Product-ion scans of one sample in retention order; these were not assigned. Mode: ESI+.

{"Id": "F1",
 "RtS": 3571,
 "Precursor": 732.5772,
 "peaks": [[184.0729,999],[368.3233,863],[369.3262,592],[367.3201,449],[365.2640,133],[364.2595,74],[340.2916,74],[366.2668,60],[339.2871,42],[341.2959,38],[185.0770,27],[714.5751,26],[294.2867,25],[266.2836,25],[95.0858,23],[314.2768,22],[267.2874,18],[453.0150,14],[109.1001,13],[161.1568,13],[313.2723,13],[301.9992,13]]}

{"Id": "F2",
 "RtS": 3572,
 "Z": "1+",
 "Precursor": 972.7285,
 "peaks": [[954.7434,999],[630.6691,252],[972.7349,175],[346.2074,69],[648.5691,62],[955.7080,41],[627.6859,40],[810.6959,34],[884.7139,32],[870.2756,29],[898.6255,28],[347.1613,26],[792.7889,26],[935.9800,26],[912.0928,25],[912.8151,25],[625.3716,25],[888.7526,24],[362.3460,24],[938.0909,23],[386.2089,23],[909.7834,22]]}

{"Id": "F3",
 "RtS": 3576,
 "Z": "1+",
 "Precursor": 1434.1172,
 "peaks": [[730.6543,999],[704.5609,489],[980.8645,301],[926.6996,193],[392.4058,148],[563.5840,144],[364.2128,138],[367.2199,116],[589.6227,109],[686.5394,87],[798.5701,54],[1375.9192,54],[952.8566,47],[753.5011,46],[799.6606,45],[659.5363,44],[490.3594,36],[882.2472,36],[1415.0027,35],[1292.9648,34],[740.5690,28],[468.0501,27]]}

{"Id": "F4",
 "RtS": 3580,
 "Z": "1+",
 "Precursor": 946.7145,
 "peaks": [[928.9069,999],[604.6394,972],[312.1982,842],[761.4486,697],[679.3628,682],[931.8922,656],[636.0852,311],[501.6796,306],[633.7211,285],[934.3700,264],[877.5469,258],[359.1030,238],[886.0266,231],[793.6254,209],[927.9531,191],[909.5082,180],[859.4818,168],[364.0111,167],[536.4143,150],[689.7291,99],[344.1049,85],[448.4583,51]]}

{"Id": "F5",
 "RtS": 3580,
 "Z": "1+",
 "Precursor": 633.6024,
 "peaks": [[559.5628,999],[615.4824,886],[267.2051,681],[275.2963,471],[249.2205,391],[177.2087,382],[321.1806,367],[381.7382,283],[313.3412,281],[603.7836,278],[245.1750,256],[265.2811,250],[292.3626,248],[205.0858,230],[195.2018,221],[193.2048,221],[577.5537,209],[295.2617,189],[167.1667,157],[280.2827,140],[269.1787,136],[298.3086,133]]}

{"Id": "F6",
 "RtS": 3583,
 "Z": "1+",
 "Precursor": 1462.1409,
 "peaks": [[731.5732,999],[732.5592,652],[730.5568,566],[392.2520,260],[590.5616,232],[982.9327,216],[393.2634,168],[364.2096,154],[981.8984,139],[953.9071,126],[954.8073,101],[367.2917,93],[589.6217,88],[980.9658,80],[591.5452,78],[339.3192,73],[365.1854,69],[368.2541,49],[394.4004,43],[713.6770,39],[952.9110,34],[340.3375,31]]}

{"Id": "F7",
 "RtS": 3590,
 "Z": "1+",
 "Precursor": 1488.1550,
 "peaks": [[757.6946,999],[731.7300,832],[615.6534,415],[730.6064,387],[756.7640,352],[367.2701,276],[732.6672,276],[392.3933,275],[977.8282,247],[390.3771,223],[758.7446,198],[980.9563,166],[1429.9398,162],[1009.0088,160],[980.0610,144],[391.3383,139],[643.6869,134],[836.8075,130],[465.2531,129],[1470.1106,117],[591.8378,117],[590.5342,113]]}

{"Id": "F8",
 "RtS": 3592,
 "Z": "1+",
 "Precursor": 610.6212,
 "peaks": [[355.0691,999],[285.0089,300],[221.0836,251],[356.0684,188],[299.0604,186],[149.0448,178],[281.0503,167],[239.0939,114],[282.2763,108],[400.9863,100],[311.3116,82],[310.3090,77],[344.9773,76],[592.5875,71],[283.2841,70],[270.0713,69],[404.8452,68],[592.3331,66],[275.0477,63],[355.4192,60],[257.9622,58],[452.6656,58]]}

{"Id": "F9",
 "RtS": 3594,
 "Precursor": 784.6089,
 "peaks": [[184.0729,999],[264.2682,502],[643.5919,460],[265.2714,450],[604.5928,282],[266.2746,130],[603.5892,95],[606.6061,83],[252.2679,82],[146.9813,79],[592.5934,68],[185.0767,63],[622.6027,62],[253.2715,59],[601.5189,47],[642.5918,46],[283.2809,43],[282.2787,41],[357.3542,38],[641.5804,34],[725.5062,34],[602.5852,32]]}

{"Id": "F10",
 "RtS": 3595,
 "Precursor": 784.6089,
 "peaks": [[604.6179,999],[622.7384,602],[603.6067,340],[602.6279,207],[606.5927,130],[621.6849,100],[592.6541,73],[643.5692,63],[620.7415,47],[766.7581,46],[605.4694,37],[725.5917,32],[591.6147,25],[357.3384,22],[590.7036,21],[356.1882,21],[183.9865,18],[264.2894,15],[459.3074,14],[265.2564,14],[516.2086,12],[661.6642,11]]}

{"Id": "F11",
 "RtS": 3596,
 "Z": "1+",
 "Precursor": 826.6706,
 "peaks": [[685.6565,999],[684.7362,145],[808.6832,130],[783.6261,82],[683.6918,75],[183.9798,57],[767.6080,12]]}

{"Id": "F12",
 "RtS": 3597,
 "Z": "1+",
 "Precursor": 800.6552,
 "peaks": [[184.0717,999],[677.6888,680],[665.9192,647],[703.6970,597],[563.5134,462],[785.9158,245],[618.3579,240],[538.9042,227],[449.1859,171],[547.6981,134],[709.5665,99],[764.8977,96]]}

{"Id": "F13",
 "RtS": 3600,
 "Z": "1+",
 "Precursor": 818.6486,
 "peaks": [[183.9725,999],[184.9678,292],[185.9599,146],[633.6813,104],[775.6665,14],[677.5508,13],[813.7634,13],[373.1981,12],[406.3604,10]]}

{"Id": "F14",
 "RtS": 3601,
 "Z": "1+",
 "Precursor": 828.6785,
 "peaks": [[810.7274,999],[785.5918,185],[687.6259,160],[769.6344,98],[184.0512,97],[828.6864,83],[810.0833,79],[685.6957,64],[686.6194,55],[705.7152,47],[666.6718,45],[648.5953,44],[630.7869,20],[786.7159,19],[665.8081,19],[811.4813,17],[630.0525,15],[784.5851,14],[617.6580,10]]}

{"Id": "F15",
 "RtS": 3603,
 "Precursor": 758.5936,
 "peaks": [[184.0728,999],[368.3230,790],[369.3259,555],[367.3200,459],[391.2784,128],[390.2763,103],[392.2831,76],[617.5858,56],[340.2909,52],[339.2891,39],[97.1007,31],[740.5886,26],[341.2923,23],[294.2859,22],[293.3035,21],[109.1009,18],[121.1013,17],[111.1167,17],[306.9005,15],[576.7277,15],[135.1153,15],[549.2869,15]]}

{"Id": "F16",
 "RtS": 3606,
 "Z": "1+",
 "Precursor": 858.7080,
 "peaks": [[264.2676,999],[602.5843,457],[620.5918,208],[252.2671,175],[282.2784,123],[590.5831,103],[282.2407,65],[148.1304,52],[707.3255,50],[452.9278,50],[851.3851,48],[150.8155,48],[91.0363,47],[537.8871,46],[163.8368,46],[629.5854,45],[165.8564,45],[92.0912,44],[199.0058,42]]}

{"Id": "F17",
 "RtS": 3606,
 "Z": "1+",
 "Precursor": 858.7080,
 "peaks": [[782.6810,999],[800.6621,126],[620.6310,114],[782.0077,87],[673.6902,43],[771.6592,30],[783.5994,25],[638.6855,23],[621.6119,12]]}

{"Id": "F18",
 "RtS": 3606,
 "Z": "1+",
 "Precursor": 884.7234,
 "peaks": [[264.2678,999],[628.6005,321],[252.2688,130],[646.6149,93],[282.2810,73],[630.2087,49],[666.2866,44],[689.4548,43],[263.7876,40],[393.3354,40],[632.5030,40],[399.3149,39],[584.2640,38],[218.2284,36],[218.1139,35],[195.1344,35]]}

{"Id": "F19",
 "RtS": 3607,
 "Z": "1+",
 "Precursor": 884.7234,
 "peaks": [[808.7097,999],[826.8010,140],[849.6831,130],[646.7427,86],[809.7743,77],[664.6024,44],[628.9333,28],[699.7893,23],[867.0986,16],[382.4360,11]]}

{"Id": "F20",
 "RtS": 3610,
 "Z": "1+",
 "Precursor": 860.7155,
 "peaks": [[784.7172,999],[802.5459,211],[622.6279,131],[783.9255,124],[782.6985,58],[640.6906,38],[639.4334,33],[822.6552,31],[621.7996,22],[620.7543,18],[786.4897,14],[843.8773,13],[842.4052,11]]}

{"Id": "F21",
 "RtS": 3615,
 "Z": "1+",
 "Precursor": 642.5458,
 "peaks": [[262.2523,999],[380.3872,719],[264.2675,515],[280.2613,236],[624.5903,203],[435.5071,197],[105.9226,188],[101.9578,180],[171.9104,178],[143.0243,154],[329.9392,151],[109.9739,150],[614.5739,132],[107.9083,128]]}

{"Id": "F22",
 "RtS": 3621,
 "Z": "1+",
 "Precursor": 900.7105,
 "peaks": [[882.8295,999],[840.5750,956],[389.3314,658],[844.5708,425],[512.5298,359],[387.3712,280],[864.6814,271],[841.4698,271],[791.8896,181],[759.6698,168],[857.5684,161],[715.5687,160],[842.1326,148],[866.2256,136],[661.1130,131],[601.6694,130],[481.3658,130],[824.8523,128],[464.5190,119],[846.5613,118],[668.1020,118],[184.0683,117]]}

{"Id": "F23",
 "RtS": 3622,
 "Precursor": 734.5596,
 "peaks": [[593.5848,999],[183.9485,959],[592.6116,261],[591.5574,91],[716.6271,33],[594.3807,30],[394.4101,22],[395.3502,17],[393.3656,17],[496.3997,14],[478.3349,13],[715.4309,11]]}

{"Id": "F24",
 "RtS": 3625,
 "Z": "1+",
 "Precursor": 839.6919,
 "peaks": [[780.6288,999],[656.5227,144],[779.6317,81],[184.0189,43],[654.6458,34],[783.3433,30],[556.3129,29],[821.8356,20],[781.7944,16],[515.4052,15],[634.8118,15],[655.6412,14],[822.7056,14],[507.3596,12],[628.8589,10],[719.6998,10]]}

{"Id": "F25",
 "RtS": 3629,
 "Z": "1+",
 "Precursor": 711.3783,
 "peaks": [[337.2979,999],[694.3699,551],[339.9108,239],[319.2888,219],[665.4604,170],[693.5309,125],[666.4473,85],[591.6664,52],[612.5995,34],[613.5364,33],[692.4022,27],[664.7306,26],[530.6298,22],[590.6627,19],[442.3316,14],[223.2566,13],[264.2960,13],[425.3189,12]]}

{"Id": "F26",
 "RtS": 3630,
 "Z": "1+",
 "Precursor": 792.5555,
 "peaks": [[612.6113,999],[264.2521,556],[630.6221,459],[614.6559,151],[611.6650,40],[651.6666,37],[600.7434,32],[629.6147,25],[628.6860,24],[282.2942,20],[366.3769,20],[774.7212,18],[631.2408,14],[694.7260,13],[444.3829,11]]}

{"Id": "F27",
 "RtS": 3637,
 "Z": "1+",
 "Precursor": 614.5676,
 "peaks": [[614.5641,999],[262.2524,819],[250.2523,497],[264.2680,181],[280.2631,127],[268.2629,60],[238.2521,51],[95.0851,35],[109.1011,27],[265.2715,21],[266.2865,21],[282.2782,19],[252.2675,18],[121.1012,17],[596.5792,16],[158.7998,10],[500.9040,10],[425.7227,10],[380.3863,9]]}

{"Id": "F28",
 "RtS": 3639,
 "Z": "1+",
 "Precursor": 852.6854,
 "peaks": [[184.0390,999],[754.4973,481],[667.5740,324],[527.1956,229],[584.6047,166],[537.5063,163],[797.4956,149],[793.4519,142],[545.3029,142],[753.3688,137],[568.2517,134],[539.3058,128],[773.8818,119],[427.1158,117],[721.7770,96],[755.6088,95],[483.9736,89]]}

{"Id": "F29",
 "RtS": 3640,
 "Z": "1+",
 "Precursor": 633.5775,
 "peaks": [[633.5761,999],[293.2441,286],[349.2726,110],[267.1941,90],[559.6227,84],[275.2321,68],[615.6260,56],[265.1880,44],[249.1908,22],[614.6320,20],[331.2561,16],[295.3379,16],[193.1948,15],[151.0941,13],[577.4583,13],[149.0869,12],[237.0762,12],[351.3442,11],[247.1449,11],[163.0477,10],[135.0489,9],[325.2791,9]]}

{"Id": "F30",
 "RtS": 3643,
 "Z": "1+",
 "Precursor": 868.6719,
 "peaks": [[183.9944,999],[792.8914,109],[770.7451,73],[810.1526,62],[502.5037,52],[805.7853,39],[661.6554,38],[851.8165,37],[834.7668,32],[850.8662,31],[586.2445,28],[781.6239,28],[683.6311,28],[832.7782,26],[812.6089,23],[825.7196,23],[630.8235,23],[685.4756,22],[208.0307,21],[810.8529,21],[765.7930,20],[508.4755,15]]}

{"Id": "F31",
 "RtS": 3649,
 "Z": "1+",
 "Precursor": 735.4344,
 "peaks": [[380.3558,999],[183.9551,749],[379.4456,633],[719.3899,577],[321.9311,381],[718.4021,333],[361.4404,192],[184.9705,120],[717.5288,88],[322.9345,73],[371.0895,66],[265.2700,25],[396.3080,25],[497.3156,23],[451.4850,19],[691.6632,18],[423.4411,17],[266.3049,16],[676.6954,16],[496.4724,14],[222.1413,14],[280.3384,13]]}

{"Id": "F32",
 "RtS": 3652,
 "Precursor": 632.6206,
 "peaks": [[265.2715,999],[264.2682,707],[266.2747,342],[632.6248,321],[283.2820,208],[282.2787,153],[614.6133,127],[253.2714,104],[284.2844,79],[252.2677,73],[254.2748,34],[602.6149,28],[121.1011,19],[135.1170,13],[109.1011,13],[247.2434,12],[95.0851,12]]}

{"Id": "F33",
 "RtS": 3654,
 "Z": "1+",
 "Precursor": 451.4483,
 "peaks": [[397.4188,999],[377.4176,128],[237.2104,13],[241.2182,13],[223.1821,13],[111.1293,13],[265.2940,12],[209.2274,11],[293.2781,11],[255.2016,11],[398.3075,10],[153.1216,10],[251.2413,10]]}

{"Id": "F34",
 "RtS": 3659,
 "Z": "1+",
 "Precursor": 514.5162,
 "peaks": [[478.4330,999],[275.1881,534],[194.1143,355],[159.0222,218],[424.4796,189],[177.2098,158],[317.3119,150],[388.3186,132],[220.2742,107]]}

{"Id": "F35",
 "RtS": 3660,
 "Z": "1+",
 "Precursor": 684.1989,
 "peaks": [[359.0280,999],[341.0172,724],[355.0695,658],[221.0841,414],[429.0883,389],[149.0447,345],[225.0426,338],[285.0092,233],[239.0945,183],[299.0613,169],[281.0508,158],[400.9841,125],[223.0632,70],[167.0552,68],[475.0023,63],[418.9948,63],[266.9983,35],[295.1026,32],[207.0319,31],[324.9859,25],[415.0358,25],[489.0558,23]]}

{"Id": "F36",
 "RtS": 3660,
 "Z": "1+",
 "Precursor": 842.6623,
 "peaks": [[184.0096,999],[807.8782,294],[825.3007,59],[824.5350,51],[701.9241,51],[806.6774,50],[810.7831,49],[578.4092,46],[808.6042,42],[784.9321,27],[502.3256,23],[506.4440,23],[476.2072,22],[580.2456,13]]}

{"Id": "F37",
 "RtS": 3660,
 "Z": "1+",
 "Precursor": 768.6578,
 "peaks": [[264.2682,999],[265.2715,966],[266.2746,273],[252.2681,138],[253.2714,123],[283.2820,116],[282.2787,112],[284.2850,41],[254.2750,34],[341.3599,26],[590.6141,24],[95.0854,21],[340.3564,17],[342.3627,13],[588.5995,12],[121.1009,12],[606.6057,11],[109.1009,11]]}

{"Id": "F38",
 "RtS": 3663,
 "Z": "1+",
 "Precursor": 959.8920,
 "peaks": [[941.9266,999],[943.1512,873],[818.8002,754],[282.3430,707],[741.7648,498],[763.8353,494],[815.9347,472],[320.0995,414],[376.2908,413],[336.2249,398],[811.7963,398],[940.9962,389],[899.6522,377],[871.9626,351],[373.1889,340],[627.5863,335],[773.3671,303],[652.4901,292],[686.3622,287],[670.5353,285],[827.9564,266],[249.1778,244]]}

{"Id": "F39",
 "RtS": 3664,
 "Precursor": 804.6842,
 "peaks": [[184.0104,999],[761.6613,644],[413.9710,228],[749.3824,106],[205.1441,73],[687.4121,69],[787.7600,57],[786.3595,50],[493.0737,44],[760.4481,36],[612.9166,29],[681.4639,25]]}

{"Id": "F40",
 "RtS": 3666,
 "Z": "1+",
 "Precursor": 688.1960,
 "peaks": [[361.0251,999],[343.0149,749],[357.0669,624],[149.0445,523],[362.0253,421],[363.0230,414],[223.0801,386],[221.0838,364],[360.0282,350],[344.0152,346],[431.0862,333],[225.0428,330],[359.0328,329],[345.0135,270],[227.0386,267],[358.0671,256],[433.0843,232],[342.0180,229],[287.0055,213],[341.0169,204],[355.0688,203],[151.0415,188]]}

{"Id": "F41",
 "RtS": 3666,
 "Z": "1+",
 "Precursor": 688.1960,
 "peaks": [[631.5226,999],[432.3754,921],[670.5010,709],[210.0053,552],[294.3105,517],[356.3965,452],[669.7797,330],[284.1676,303],[431.2996,165],[359.1547,152],[316.2794,134]]}

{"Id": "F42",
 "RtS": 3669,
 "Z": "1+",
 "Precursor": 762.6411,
 "peaks": [[583.5246,999],[183.9737,794],[565.5643,310],[577.4964,204],[341.3898,74],[744.6846,44],[185.0022,40],[621.5185,33],[745.6943,32],[582.1394,23],[605.7076,22],[663.4294,20],[186.0077,20],[311.2908,18],[524.4380,17],[283.3177,15],[491.7626,12],[608.5746,12],[717.4711,11],[378.3247,11]]}

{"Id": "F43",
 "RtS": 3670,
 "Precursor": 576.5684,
 "peaks": [[558.5545,999],[292.2703,973],[546.5629,172],[310.2922,93],[284.2599,45],[264.2223,34],[280.2560,22],[239.1750,16],[265.2602,15],[559.5981,14],[275.2913,12]]}

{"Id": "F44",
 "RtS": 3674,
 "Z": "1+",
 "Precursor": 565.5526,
 "peaks": [[281.3224,999],[309.3481,938],[547.6767,500],[423.4692,293],[327.3757,245],[491.5817,225],[546.8345,219],[267.3306,201],[310.2884,185],[225.2016,185],[239.0592,169],[509.3148,153],[343.0115,130],[493.6912,127],[420.3008,92],[141.1582,92],[297.3424,88],[183.1832,81],[507.5125,81],[339.9805,79],[237.2734,69],[312.9013,69]]}

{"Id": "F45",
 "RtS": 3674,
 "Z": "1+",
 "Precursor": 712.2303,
 "peaks": [[694.6263,999],[456.0798,806],[695.6938,758],[566.6003,537],[439.3540,511],[429.1125,495],[696.5974,484],[294.3572,439],[650.7942,347],[649.5668,335],[299.2779,316],[657.5477,314],[440.4655,313],[652.5441,265],[627.8270,244],[424.3901,241],[680.7236,222],[430.8065,220],[551.4454,206],[532.6943,201],[677.7590,199],[614.6321,189]]}

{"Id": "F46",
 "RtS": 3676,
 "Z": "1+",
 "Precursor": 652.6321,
 "peaks": [[342.3261,999],[341.4047,889],[634.7551,865],[368.3274,473],[594.6471,462],[213.1208,392],[171.0871,380],[185.0572,328],[635.5508,296],[201.1858,259],[225.1724,254],[173.0351,242],[223.0174,187],[326.2482,181],[199.1607,178],[579.5804,178],[183.0966,178],[197.0636,166],[210.0258,162],[311.2258,159],[155.0496,148],[267.1277,138]]}

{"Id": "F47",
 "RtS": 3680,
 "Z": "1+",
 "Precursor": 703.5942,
 "peaks": [[686.7426,999],[685.5848,740],[364.2461,607],[651.6124,388],[655.0421,348],[391.4468,234],[395.0152,230],[355.1749,210],[659.0430,206],[378.1162,205],[684.7189,192],[628.6358,189],[563.5444,188],[451.2676,176],[392.2721,175],[598.4969,175],[519.3478,172],[591.3382,172],[656.7132,162],[263.2217,156],[433.2361,143],[270.2653,143]]}

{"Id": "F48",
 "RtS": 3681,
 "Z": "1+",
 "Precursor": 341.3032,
 "peaks": [[285.2393,999],[341.3004,506],[267.2483,506],[95.0991,218],[97.0791,216],[109.0518,207],[249.2181,155],[123.0955,154],[111.0777,144],[137.0720,137],[81.1062,127],[83.0715,96],[151.1439,67],[85.1047,55],[165.1101,45],[125.1329,41],[193.1642,30],[179.2104,29],[265.2551,28],[215.2114,26],[201.2307,25],[103.0824,19]]}

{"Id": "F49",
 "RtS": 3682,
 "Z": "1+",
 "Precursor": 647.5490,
 "peaks": [[629.5482,999],[342.2963,700],[288.1635,684],[343.2596,520],[289.2830,389],[287.1977,375],[341.3214,346],[630.5134,221],[270.3015,135],[361.3318,119],[362.2697,114],[363.3311,96],[271.2403,80],[203.1005,69],[269.1592,67],[344.2739,55],[204.1477,50],[189.1176,47],[555.6588,47],[591.3671,45],[190.0870,39],[245.1849,38]]}

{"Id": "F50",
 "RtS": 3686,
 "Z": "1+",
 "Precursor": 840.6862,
 "peaks": [[184.0727,999],[207.9971,361],[655.5641,330],[120.9652,105],[614.5994,102],[290.1696,98],[113.8677,92],[236.7922,90],[788.7676,88],[275.3136,88],[131.0716,85],[411.6961,84],[107.0852,83],[234.1736,83],[352.2878,82],[685.2061,74],[201.1906,74]]}

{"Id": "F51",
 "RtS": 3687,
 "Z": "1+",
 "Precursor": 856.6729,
 "peaks": [[183.9923,999],[797.6433,836],[796.7035,191],[673.7992,72],[592.3719,51],[838.8372,34],[672.7484,32],[504.5023,26],[518.4041,25],[184.8381,21],[649.9098,18],[487.5553,18],[837.8928,18],[826.7812,17],[798.3971,15],[799.2892,13],[822.4187,13],[476.4496,12],[793.7811,11],[574.5718,11]]}

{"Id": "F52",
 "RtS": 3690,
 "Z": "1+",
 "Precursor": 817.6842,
 "peaks": [[184.0672,999],[719.5214,208],[185.0777,180],[799.5828,155],[676.6340,75],[634.7059,46],[677.7095,45],[787.8748,45],[742.9585,40],[697.6624,30],[694.6920,30],[678.5436,29],[490.6525,27],[632.6722,27],[627.6188,27],[484.3673,26],[773.2469,25],[763.6088,24],[643.5394,23],[567.3469,23],[427.0268,23],[561.7076,19]]}

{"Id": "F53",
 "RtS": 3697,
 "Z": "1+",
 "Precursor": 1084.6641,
 "peaks": [[1067.6093,999],[1011.4757,845],[1066.9148,724],[746.3461,351],[444.1767,327],[434.1148,266],[896.6083,247],[475.3425,211],[377.1966,193],[458.2114,182],[1024.7661,175],[653.7627,172],[918.1868,168],[448.4708,148],[836.7242,141],[430.1743,139],[1012.2896,139],[446.3616,127],[315.3803,101],[500.2061,95],[543.4769,76],[336.2724,75]]}

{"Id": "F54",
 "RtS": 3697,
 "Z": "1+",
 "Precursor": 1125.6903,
 "peaks": [[1011.6536,999],[955.5502,780],[1067.7383,339],[899.4432,313],[474.4447,41],[1012.6014,36],[1065.9949,30],[843.4956,27],[334.1913,25],[1107.0742,23],[957.4077,23],[1023.8203,21],[668.3354,20],[787.2257,20],[1068.6826,20],[1069.7869,20],[827.6517,19],[522.4727,19],[674.8044,19],[1063.9888,18],[496.3761,18],[1094.8271,18]]}

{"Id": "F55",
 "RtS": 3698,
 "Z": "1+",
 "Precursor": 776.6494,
 "peaks": [[184.0195,999],[392.3067,103],[758.6244,64],[635.6782,39],[591.4720,27],[385.3598,24],[716.6284,13],[506.2304,11],[401.4308,11],[617.8747,11]]}

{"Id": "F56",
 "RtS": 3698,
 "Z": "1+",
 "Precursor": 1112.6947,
 "peaks": [[843.3905,999],[787.3291,626],[899.4525,547],[731.2656,222],[955.5150,155],[675.2040,60],[1011.5748,19],[619.1430,14]]}

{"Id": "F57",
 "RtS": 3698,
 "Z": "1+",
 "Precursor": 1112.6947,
 "peaks": [[1011.6035,999],[1067.6367,759],[955.5699,440],[899.4904,74],[1068.4083,35],[1012.6488,24],[956.5173,17]]}

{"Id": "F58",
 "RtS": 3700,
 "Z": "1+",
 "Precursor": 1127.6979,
 "peaks": [[1013.5305,999],[957.6620,749],[1069.7201,511],[1012.5780,444],[956.8939,385],[901.6117,357],[1110.1537,291],[955.9398,272],[900.4711,221],[517.3591,108],[1067.8735,105],[477.2899,100],[473.4027,94],[523.4749,94],[488.3396,84],[544.3441,79],[1014.3383,77],[1068.7769,76],[521.3195,65],[1071.3997,63],[489.3323,59],[954.3632,56]]}

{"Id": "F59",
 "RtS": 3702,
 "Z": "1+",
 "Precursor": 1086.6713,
 "peaks": [[1069.7736,999],[1068.8218,181],[1013.7644,147],[1012.7450,61],[436.3287,41],[968.1157,33],[460.2882,24],[943.8810,22],[474.3557,20],[484.4616,20],[1049.8143,20],[577.8508,19],[957.4586,17],[728.7981,16],[1025.1190,16],[1026.9556,15],[625.4971,15],[417.2185,14],[1014.7838,13],[998.8667,13],[499.2615,13],[1043.7350,13]]}

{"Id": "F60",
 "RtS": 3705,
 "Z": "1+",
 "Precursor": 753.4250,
 "peaks": [[736.6178,999],[735.5151,728],[392.4162,704],[694.6454,380],[393.3505,374],[655.7101,366],[364.2387,342],[710.6215,272],[695.5803,209],[390.3665,179],[709.5396,128],[365.1864,106],[570.5117,105],[362.3104,103],[676.5188,94],[472.4429,92],[413.1418,91],[521.8572,88],[508.6781,80],[731.6750,75],[679.5208,73],[505.7064,71]]}

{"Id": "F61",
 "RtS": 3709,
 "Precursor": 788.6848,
 "peaks": [[732.2883,999],[788.6859,927],[183.9854,596],[731.4850,174],[626.7457,162],[733.3510,143],[647.6383,78],[620.2386,78],[676.4202,66],[675.6168,63],[651.7369,40],[729.6996,39],[505.3576,37],[768.1251,31],[669.7062,29],[504.2973,28],[293.3170,24],[603.6009,20],[617.6984,18],[627.6016,16],[650.5432,15],[625.5898,14]]}

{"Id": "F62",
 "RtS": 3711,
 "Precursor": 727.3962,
 "peaks": [[710.3231,999],[351.3244,974],[353.3261,706],[352.3337,542],[333.3757,264],[342.0411,200],[335.3628,175],[340.0024,152],[709.5160,140],[340.9484,113],[708.4907,51],[707.5314,17],[165.1636,16],[209.1338,15],[211.2574,15],[238.1649,12],[251.2808,11],[277.3177,11],[179.2029,10],[368.3908,10]]}

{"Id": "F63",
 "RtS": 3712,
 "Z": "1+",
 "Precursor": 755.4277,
 "peaks": [[737.5822,999],[697.4991,938],[614.6417,296],[738.6464,250],[736.5604,218],[657.5511,179],[392.3860,163],[696.5602,145],[712.5771,122],[695.7253,117],[573.6857,114],[393.3737,112],[668.0142,108],[364.3046,74],[747.0292,62],[489.4711,55],[363.3339,48],[525.2522,48],[575.6039,47],[710.6362,47],[698.8500,46],[593.1714,45]]}

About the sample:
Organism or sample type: Mus musculus
Acquired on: LTQ Orbitrap Velos
Sample: treatment: wild-type West Nile virus; strain: C57BL/6J; material: brain cortex; extract: MPLEx chloroform/methanol, lipid phase; method: LC-MS/MS lipidomics, positive mode, C18 150 mm; time: 6 days
Project: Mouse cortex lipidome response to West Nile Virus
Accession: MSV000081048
